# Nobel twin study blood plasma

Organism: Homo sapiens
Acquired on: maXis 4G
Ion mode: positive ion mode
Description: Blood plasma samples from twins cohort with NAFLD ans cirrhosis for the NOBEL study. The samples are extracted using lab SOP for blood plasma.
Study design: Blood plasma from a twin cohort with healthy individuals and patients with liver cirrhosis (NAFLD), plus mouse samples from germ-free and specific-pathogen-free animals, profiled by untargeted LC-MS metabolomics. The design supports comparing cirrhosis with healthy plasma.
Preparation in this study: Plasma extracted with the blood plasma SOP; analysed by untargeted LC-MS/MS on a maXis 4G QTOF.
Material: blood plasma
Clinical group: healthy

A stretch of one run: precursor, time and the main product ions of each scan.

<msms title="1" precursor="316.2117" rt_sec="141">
<m_z>97.063 102.092 105.032 113.127 119.020 121.099 123.119 126.052 137.061 155.072 159.066 162.023 167.024 176.095 178.035 181.174 181.979 182.097 201.040 214.050 216.123 225.078 227.127 238.092 252.110 257.246 262.966 263.010 268.108 270.035 273.098 282.100 282.956 296.193 314.165 316.209</m_z>
<rel>5 24 4 5 5 5 13 4 6 4 23 4 6 6 5 8 4 4 4 7 12 6 7 6 4 5 5 6 4 5 5 4 5 4 6 100</rel>
</msms>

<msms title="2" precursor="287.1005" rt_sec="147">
<m_z>123.050 128.987 147.981 151.049 161.024 167.071 169.060 188.115 206.951 219.028 223.129 226.965 227.090 233.980 242.084 244.035 245.043 266.039 270.089 281.006 282.998 285.184 287.104</m_z>
<rel>7 5 17 3 4 5 4 8 7 5 8 8 5 5 6 7 8 6 7 10 6 6 100</rel>
</msms>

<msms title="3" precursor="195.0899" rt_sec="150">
<m_z>91.049 95.081 98.988 107.047 110.073 116.943 135.044 136.051 138.068 142.048 155.080 164.015 178.009 187.017 195.090</m_z>
<rel>5 4 6 4 3 3 14 3 21 4 5 5 3 2 100</rel>
</msms>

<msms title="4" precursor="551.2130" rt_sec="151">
<m_z>86.097 88.037 115.956 147.080 187.006 251.127 270.076 277.086 280.977 285.006 287.046 287.099 288.101 295.046 301.073 307.083 321.067 337.017 343.048 354.152 360.134 362.114 375.069 393.097 398.096 408.157 418.956 470.837 489.999 491.078 498.484 507.489 508.056 509.108 521.612 526.995</m_z>
<rel>6 8 6 6 6 5 6 14 6 8 8 100 16 5 6 6 6 5 6 7 6 6 6 8 7 6 5 7 6 9 5 10 6 5 6 12</rel>
</msms>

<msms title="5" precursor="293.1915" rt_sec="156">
<m_z>81.071 82.077 101.025 102.090 123.117 124.124 125.014 128.981 138.053 144.979 145.052 147.981 167.005 183.055 193.138 194.100 198.058 202.111 211.029 213.169 225.967 226.969 228.906 233.065 253.028 268.995 273.884</m_z>
<rel>11 15 10 31 34 24 5 9 11 7 19 9 10 11 47 17 15 100 9 12 9 9 15 11 10 10 6</rel>
</msms>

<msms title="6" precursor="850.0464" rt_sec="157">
<m_z>120.985 153.051 175.982 192.905 206.095 212.916 213.113 227.928 232.984 239.097 247.903 258.969 283.050 291.961 299.926 309.137 385.863 407.020 437.062 440.981 482.062 486.077 553.406 563.521 582.916 607.094 611.397 635.955 676.994 695.987 732.799 743.888 795.052 807.915 807.997 850.053</m_z>
<rel>13 16 18 12 19 21 14 19 40 10 14 17 16 13 12 13 11 16 15 11 11 13 14 14 18 11 11 12 11 10 13 11 22 15 100 29</rel>
</msms>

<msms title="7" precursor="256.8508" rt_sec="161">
<m_z>81.072 85.067 97.064 102.091 105.040 107.082 115.005 123.082 123.118 125.094 128.106 152.998 157.968 162.017 181.078 193.136 197.136 202.040 202.109 207.151 214.962 219.871 233.053 256.854</m_z>
<rel>16 19 11 41 14 8 8 15 100 14 9 16 11 21 13 29 7 23 10 11 13 11 11 17</rel>
</msms>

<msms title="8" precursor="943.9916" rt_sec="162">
<m_z>76.080 82.944 175.113 197.052 204.978 205.016 232.981 284.880 300.931 302.074 337.220 344.887 434.982 441.119 442.018 446.898 451.493 476.048 482.052 492.056 519.940 548.937 559.055 563.887 592.930 610.894 637.035 646.002 727.029 754.096 763.858 840.909 842.936 846.911 940.620 943.991</m_z>
<rel>14 14 16 12 14 18 19 19 13 20 13 12 14 21 16 16 12 12 12 14 14 20 16 19 16 12 14 16 15 16 12 13 14 16 21 100</rel>
</msms>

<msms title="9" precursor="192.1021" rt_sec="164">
<m_z>87.079 99.003 133.930 135.041 150.016 163.999 167.027 167.964 168.948 169.017 172.985 173.080 174.048 178.971 183.025 192.104</m_z>
<rel>8 22 8 10 10 13 9 10 11 14 12 15 12 16 13 100</rel>
</msms>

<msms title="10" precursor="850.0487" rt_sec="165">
<m_z>84.046 125.032 245.942 271.931 272.879 274.977 335.945 353.068 405.873 430.923 434.125 502.810 523.955 542.759 543.968 560.825 563.995 569.972 570.999 599.755 635.964 638.321 638.656 647.172 670.944 674.057 675.863 675.981 735.044 766.691 808.004 809.012 809.988 847.386 848.394 850.042</m_z>
<rel>15 10 21 14 19 18 12 15 12 15 12 14 28 13 14 14 11 12 11 18 11 20 11 11 14 11 14 23 11 12 100 27 20 11 12 19</rel>
</msms>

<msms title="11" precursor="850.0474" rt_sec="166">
<m_z>174.032 175.028 175.988 210.055 229.922 271.092 283.767 321.089 335.041 340.938 355.949 370.814 401.961 406.148 461.009 481.000 481.976 498.982 583.963 592.109 604.573 628.957 654.908 659.378 675.974 707.922 713.052 734.429 761.116 776.706 795.106 807.888 808.004 809.460 824.988 850.053</m_z>
<rel>15 9 10 13 11 8 10 10 9 10 10 12 10 12 9 10 9 10 9 10 12 15 15 10 22 11 11 14 12 9 9 10 100 16 11 19</rel>
</msms>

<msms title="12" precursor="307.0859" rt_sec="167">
<m_z>93.034 99.081 108.043 110.975 113.046 116.053 120.043 123.078 124.086 151.074 157.066 162.003 172.087 175.153 184.002 184.022 186.033 201.166 204.043 205.004 210.851 211.073 212.106 230.100 241.107 243.995 249.979 258.823 264.095 274.093 288.979 289.100 296.999 304.014 305.101 307.089</m_z>
<rel>7 10 11 8 7 9 15 11 45 9 9 10 6 8 8 9 11 9 22 10 7 10 8 8 18 9 8 11 9 23 8 8 10 9 9 100</rel>
</msms>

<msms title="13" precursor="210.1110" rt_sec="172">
<m_z>94.059 99.000 106.091 107.061 116.965 124.109 129.930 137.099 144.960 151.025 151.067 153.036 156.010 167.054 168.943 173.016 179.062 179.891 181.046 181.131 184.157 185.046 195.091 210.114</m_z>
<rel>38 43 100 28 57 50 31 43 53 32 23 42 39 81 58 38 34 49 45 42 27 35 53 100</rel>
</msms>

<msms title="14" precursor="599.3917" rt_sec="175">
<m_z>84.083 102.092 123.116 129.100 145.048 163.078 178.891 184.168 202.107 216.126 235.082 282.030 296.004 298.203 302.189 313.209 323.134 325.230 335.008 345.137 385.269 407.878 412.282 416.223 436.108 469.988 475.874 509.151 513.995 519.509 522.996 527.110 537.946 539.050 596.878 599.393</m_z>
<rel>5 20 17 6 5 5 5 11 14 29 7 4 6 13 5 6 5 4 6 6 19 5 5 6 4 6 5 5 4 7 5 5 6 6 5 100</rel>
</msms>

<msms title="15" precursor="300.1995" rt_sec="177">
<m_z>81.071 99.045 102.092 112.921 112.953 115.039 123.116 126.123 128.111 132.080 133.027 143.096 145.049 156.895 159.063 167.024 173.123 193.086 193.139 194.142 196.931 202.104 203.081 206.145 209.149 213.182 216.125 217.122 223.218 243.019 246.148 250.157 254.989 259.996 265.054 300.199</m_z>
<rel>7 3 25 3 3 7 18 3 3 3 4 7 8 3 5 3 3 5 100 5 4 9 3 12 3 3 25 6 3 3 3 7 3 4 4 100</rel>
</msms>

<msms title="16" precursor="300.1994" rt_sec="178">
<m_z>81.069 95.087 102.091 110.095 115.041 119.066 123.116 128.104 137.057 143.098 145.050 159.063 170.971 171.094 172.887 174.014 176.089 184.171 193.139 202.107 202.997 216.129 217.127 227.096 239.052 239.990 242.138 249.072 251.865 256.879 257.255 259.171 268.791 270.197 278.962 300.201</m_z>
<rel>4 4 16 6 4 4 17 4 4 4 11 9 4 4 5 4 4 4 100 16 4 6 5 4 6 5 5 4 4 4 4 4 4 5 4 76</rel>
</msms>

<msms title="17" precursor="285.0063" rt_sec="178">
<m_z>83.082 93.070 117.057 118.060 128.039 130.063 131.073 142.061 143.072 144.088 153.961 158.086 164.070 169.054 187.071 197.973 208.068 211.992 220.977 221.956 222.981 223.970 224.975 225.050 225.927 225.970 226.978 228.109 239.003 242.032 244.002 258.263 265.979 266.991 267.979 268.982</m_z>
<rel>4 4 27 5 3 4 10 4 30 4 4 8 3 8 5 10 3 8 9 4 14 24 11 5 4 57 6 3 7 4 3 4 28 4 100 19</rel>
</msms>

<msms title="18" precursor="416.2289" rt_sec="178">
<m_z>89.061 110.070 115.082 130.068 132.104 133.084 145.046 166.150 172.996 181.042 186.083 188.067 189.022 202.059 202.109 216.122 216.147 229.164 251.175 290.024 300.057 307.967 312.000 312.192 324.889 327.196 339.217 347.146 354.852 362.908 372.894 374.244 377.089 401.348 406.192 416.228</m_z>
<rel>9 12 18 12 13 15 19 9 9 9 11 12 14 10 100 18 10 11 13 11 10 16 15 13 15 11 13 12 15 11 12 11 11 10 11 86</rel>
</msms>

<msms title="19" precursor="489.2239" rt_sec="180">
<m_z>110.072 113.093 120.080 121.082 138.068 140.073 166.060 205.091 212.118 240.113 243.101 257.140 279.128 283.057 285.015 285.137 286.139 297.017 300.118 301.129 307.065 337.117 339.086 352.158 352.184 366.941 368.258 394.053 419.045 434.143 440.863 450.110 453.194 472.243 486.199 489.229</m_z>
<rel>69 7 13 9 7 7 8 7 31 6 6 43 7 9 7 23 24 6 14 6 8 6 8 12 16 7 6 7 10 7 9 6 7 7 7 100</rel>
</msms>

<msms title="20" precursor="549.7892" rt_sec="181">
<m_z>86.097 87.102 110.071 159.076 176.087 188.913 207.917 218.107 221.021 228.096 240.997 278.140 285.186 293.129 313.204 326.135 338.952 342.917 386.015 406.064 410.871 422.951 434.983 453.182 469.079 481.176 494.002 526.507 526.996 527.647 534.266 537.013 538.702 539.062 548.285 549.792</m_z>
<rel>16 15 100 21 19 18 14 18 21 15 24 31 29 20 16 15 19 17 15 18 17 19 21 29 25 21 15 44 27 16 16 28 21 19 18 96</rel>
</msms>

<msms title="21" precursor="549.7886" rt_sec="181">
<m_z>87.100 95.064 110.072 120.054 130.062 159.091 160.093 175.119 181.063 199.077 218.997 227.068 232.908 270.106 271.174 282.082 283.119 296.150 299.104 316.129 369.067 372.041 375.160 377.999 383.881 389.449 393.485 460.497 476.266 498.487 507.498 526.002 526.509 526.982 547.549 549.789</m_z>
<rel>8 10 23 7 12 21 10 7 9 9 8 8 7 7 16 8 8 8 11 11 8 8 9 8 9 8 9 7 8 7 19 16 13 11 9 100</rel>
</msms>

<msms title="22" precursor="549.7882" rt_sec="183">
<m_z>110.069 111.084 111.969 120.067 133.968 150.066 159.089 160.095 169.078 188.074 197.041 198.031 199.106 233.082 271.175 275.116 321.930 341.091 345.110 350.092 384.030 395.989 407.406 442.162 443.959 449.079 466.226 478.937 498.501 508.549 510.202 526.504 526.997 531.516 546.604 549.791</m_z>
<rel>12 16 15 14 14 15 12 15 16 17 14 19 16 14 16 12 13 14 12 16 17 14 13 12 13 13 18 13 16 13 16 26 22 14 18 100</rel>
</msms>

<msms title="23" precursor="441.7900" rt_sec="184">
<m_z>84.080 102.090 123.120 128.110 131.001 155.062 169.016 177.079 179.096 202.108 212.111 216.127 228.983 235.076 245.146 250.882 267.168 268.952 273.002 273.075 292.935 302.201 304.197 322.179 322.733 334.720 334.999 335.965 338.175 347.265 361.923 366.946 373.162 381.222 399.108 441.787</m_z>
<rel>14 12 20 11 14 11 12 17 11 39 13 32 11 11 12 12 14 12 12 15 11 11 11 11 16 11 20 11 11 11 15 15 11 13 14 100</rel>
</msms>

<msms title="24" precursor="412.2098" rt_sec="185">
<m_z>86.095 104.105 115.959 120.063 137.057 156.082 165.024 166.061 173.089 178.973 184.032 184.073 186.977 198.097 210.952 215.863 217.087 220.920 242.005 251.909 271.147 275.075 289.050 307.006 322.998 336.167 339.228 339.725 343.087 354.009 366.045 373.113 389.000 394.202 396.707 412.206</m_z>
<rel>11 75 9 9 10 6 7 6 7 11 9 100 6 7 9 7 8 8 8 8 8 11 14 11 11 7 10 8 10 6 8 10 11 12 7 81</rel>
</msms>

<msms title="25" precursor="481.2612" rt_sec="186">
<m_z>86.093 89.057 110.072 120.079 174.155 176.982 179.068 183.065 184.076 190.049 194.079 198.905 220.975 234.049 253.167 266.142 268.899 271.120 284.882 285.139 296.915 301.105 308.143 313.879 319.085 321.066 334.169 334.871 336.035 337.208 376.766 417.666 459.904 461.259 474.993 481.261</m_z>
<rel>4 3 4 4 3 4 4 5 3 3 5 3 4 4 3 4 4 4 4 4 3 3 4 3 4 4 4 4 3 4 3 5 3 3 3 100</rel>
</msms>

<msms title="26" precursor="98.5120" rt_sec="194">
<m_z>80.993 85.024 87.004 96.008</m_z>
<rel>16 16 100 34</rel>
</msms>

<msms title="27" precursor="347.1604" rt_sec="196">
<m_z>114.951 122.065 123.079 154.062 160.098 170.095 181.933 184.101 199.120 214.107 227.119 228.095 237.107 247.044 250.147 252.891 259.112 262.962 263.125 271.033 272.116 273.126 274.108 276.116 280.872 285.967 288.136 291.123 292.904 299.042 310.712 312.968 315.132 323.946 329.148 347.156</m_z>
<rel>13 13 12 17 20 17 16 13 41 34 25 12 15 14 15 16 14 12 13 16 16 60 15 14 13 19 13 14 13 14 15 20 81 17 13 100</rel>
</msms>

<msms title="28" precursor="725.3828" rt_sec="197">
<m_z>132.081 159.090 159.119 195.092 209.097 221.098 222.086 239.114 252.145 297.157 323.185 334.691 371.048 378.132 378.196 395.213 403.167 423.239 459.741 460.232 466.911 467.757 480.745 481.275 487.226 504.904 508.306 515.750 524.259 525.482 543.768 603.842 624.130 676.324 677.375 725.381</m_z>
<rel>4 14 4 7 4 4 5 13 6 4 6 4 4 4 7 11 4 5 5 5 5 4 10 5 4 4 5 6 10 4 4 6 6 4 5 100</rel>
</msms>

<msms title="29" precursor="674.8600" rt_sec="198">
<m_z>110.072 114.073 142.076 159.010 159.088 182.081 184.119 197.107 199.109 235.159 249.081 277.143 307.074 340.180 352.229 357.156 415.228 430.216 431.188 450.950 474.248 479.667 482.082 483.859 484.747 492.254 502.309 514.895 526.180 536.999 543.753 573.502 594.786 609.835 666.069 674.860</m_z>
<rel>11 14 11 10 26 17 10 10 14 15 13 11 12 10 19 11 15 14 13 12 12 20 10 13 15 17 14 11 11 11 15 12 12 16 12 100</rel>
</msms>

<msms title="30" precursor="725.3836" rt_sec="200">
<m_z>86.098 113.019 120.082 135.069 155.086 159.093 170.057 172.109 218.088 238.917 245.123 245.188 250.842 252.914 254.155 259.156 261.111 316.128 358.194 380.726 381.675 387.061 394.202 416.222 428.779 455.758 464.114 491.771 506.765 518.996 620.318 622.340 646.034 662.844 715.886 725.382</m_z>
<rel>17 17 21 15 23 20 16 26 16 15 17 15 17 16 23 19 19 15 15 17 18 18 21 24 19 31 17 17 16 18 15 21 18 17 24 100</rel>
</msms>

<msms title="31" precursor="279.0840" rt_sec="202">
<m_z>81.070 124.085 135.009 145.053 158.997 166.068 176.036 179.002 189.116 209.063 219.108 227.025 227.053 227.129 230.018 235.042 255.056 256.011 258.055 261.089 262.077 273.061 277.134 279.086</m_z>
<rel>9 18 19 12 6 8 10 17 9 10 5 11 8 11 12 10 11 13 12 19 13 8 12 100</rel>
</msms>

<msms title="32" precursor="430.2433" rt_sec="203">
<m_z>86.098 87.043 95.086 102.089 115.042 123.114 132.112 159.069 162.059 170.067 185.118 186.962 200.113 216.092 216.123 217.120 242.135 254.113 255.115 259.047 276.155 281.995 285.011 303.134 312.978 325.176 328.028 332.865 345.116 350.990 359.256 371.167 386.059 415.195 421.108 430.241</m_z>
<rel>3 3 3 4 7 13 3 9 3 3 4 4 3 3 64 3 6 3 3 4 4 3 3 3 4 4 3 4 3 4 5 3 3 3 3 100</rel>
</msms>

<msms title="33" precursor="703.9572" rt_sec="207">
<m_z>115.087 126.054 144.067 156.080 156.129 173.127 179.039 186.061 197.045 201.125 204.088 205.113 208.104 215.059 226.154 255.155 274.090 275.095 290.977 292.098 295.161 301.193 325.179 366.141 408.233 428.253 436.242 488.006 607.995 627.000 629.379 644.005 646.349 655.841 695.332 698.893</m_z>
<rel>11 51 15 11 10 28 18 15 16 32 64 10 9 10 12 10 100 10 11 35 10 12 10 10 10 22 10 10 23 18 12 23 14 11 10 12</rel>
</msms>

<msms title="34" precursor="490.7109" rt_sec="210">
<m_z>84.080 86.102 88.036 93.046 97.066 110.073 133.086 154.050 159.018 207.075 218.970 226.024 253.088 271.096 273.037 283.056 290.872 311.101 318.096 318.139 319.112 324.126 334.098 361.116 378.127 393.033 411.163 417.272 427.041 434.166 434.664 450.772 454.221 467.704 482.712 490.706</m_z>
<rel>6 5 4 7 5 13 5 4 4 6 4 5 4 7 5 4 4 4 5 4 5 5 6 4 5 5 5 5 4 6 8 4 5 5 4 100</rel>
</msms>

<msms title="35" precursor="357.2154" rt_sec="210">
<m_z>81.068 84.078 95.088 115.038 116.002 123.118 124.115 140.137 140.156 143.093 144.069 145.049 159.068 173.000 180.965 202.109 203.108 212.126 216.122 217.127 242.130 246.981 250.153 251.162 253.043 263.161 274.920 284.182 291.192 299.139 300.144 311.189 324.214 342.111 355.181 357.215</m_z>
<rel>4 4 6 12 5 37 5 4 6 26 4 18 20 4 4 29 4 5 44 6 10 5 80 8 5 7 4 6 12 5 4 4 6 5 5 100</rel>
</msms>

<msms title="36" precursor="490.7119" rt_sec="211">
<m_z>80.947 86.096 87.098 110.078 158.930 188.033 198.050 232.866 241.024 242.043 255.136 258.054 270.120 276.111 278.140 301.048 313.937 324.148 326.087 327.003 327.916 328.139 330.100 331.111 331.933 350.175 394.070 434.162 435.663 439.190 467.309 467.715 468.226 470.214 481.697 490.711</m_z>
<rel>3 4 4 4 3 4 3 3 3 5 3 4 3 4 3 4 4 4 4 3 3 3 3 4 3 3 4 3 3 3 3 4 3 3 3 100</rel>
</msms>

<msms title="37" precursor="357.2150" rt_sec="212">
<m_z>81.069 87.023 95.084 99.048 102.090 116.972 123.118 130.065 140.144 143.092 143.179 145.051 146.054 153.960 155.036 159.064 170.061 176.092 202.110 207.020 210.019 216.123 217.125 221.046 223.101 228.127 245.131 250.154 251.153 275.164 284.188 291.691 324.225 341.258 348.184 357.212</m_z>
<rel>7 3 5 3 4 4 28 3 3 19 4 9 3 3 3 6 3 3 31 3 3 30 4 3 3 3 3 100 3 3 5 3 4 4 3 56</rel>
</msms>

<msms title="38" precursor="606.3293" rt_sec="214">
<m_z>86.093 112.086 117.090 130.064 159.090 160.094 173.128 205.145 225.170 242.905 261.109 306.115 329.158 331.980 348.195 349.032 361.694 379.256 407.252 408.247 431.728 475.239 477.845 484.233 484.738 526.796 527.305 531.784 532.275 533.284 540.781 541.293 560.472 597.330 599.292 606.331</m_z>
<rel>12 6 5 14 18 9 8 5 19 5 7 8 7 6 9 5 8 11 28 8 5 14 6 14 14 10 7 16 10 9 14 8 5 7 6 100</rel>
</msms>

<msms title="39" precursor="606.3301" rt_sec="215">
<m_z>86.095 112.086 130.065 132.080 140.080 159.091 170.059 183.145 201.121 226.173 242.203 245.186 361.681 379.257 389.241 390.218 405.204 405.708 407.247 475.233 483.931 484.237 484.739 485.250 523.072 527.294 531.771 532.285 532.782 533.281 540.794 541.298 593.334 597.329 597.834 606.331</m_z>
<rel>12 3 4 5 3 8 3 3 3 3 3 5 3 5 3 3 6 3 6 8 3 7 5 3 3 4 9 9 4 4 8 8 3 5 4 100</rel>
</msms>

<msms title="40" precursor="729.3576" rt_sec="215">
<m_z>86.095 115.054 125.868 130.066 132.106 140.080 184.078 204.083 213.091 220.124 227.068 262.897 291.015 296.156 328.934 330.683 339.221 407.260 411.063 439.984 484.460 510.874 524.123 531.785 576.998 606.329 606.842 606.877 607.338 616.992 626.921 645.685 697.383 699.368 718.100 723.362</m_z>
<rel>16 14 14 13 19 14 20 14 13 17 19 30 20 15 15 19 20 31 15 18 14 14 13 27 15 100 57 29 62 17 14 17 17 17 14 14</rel>
</msms>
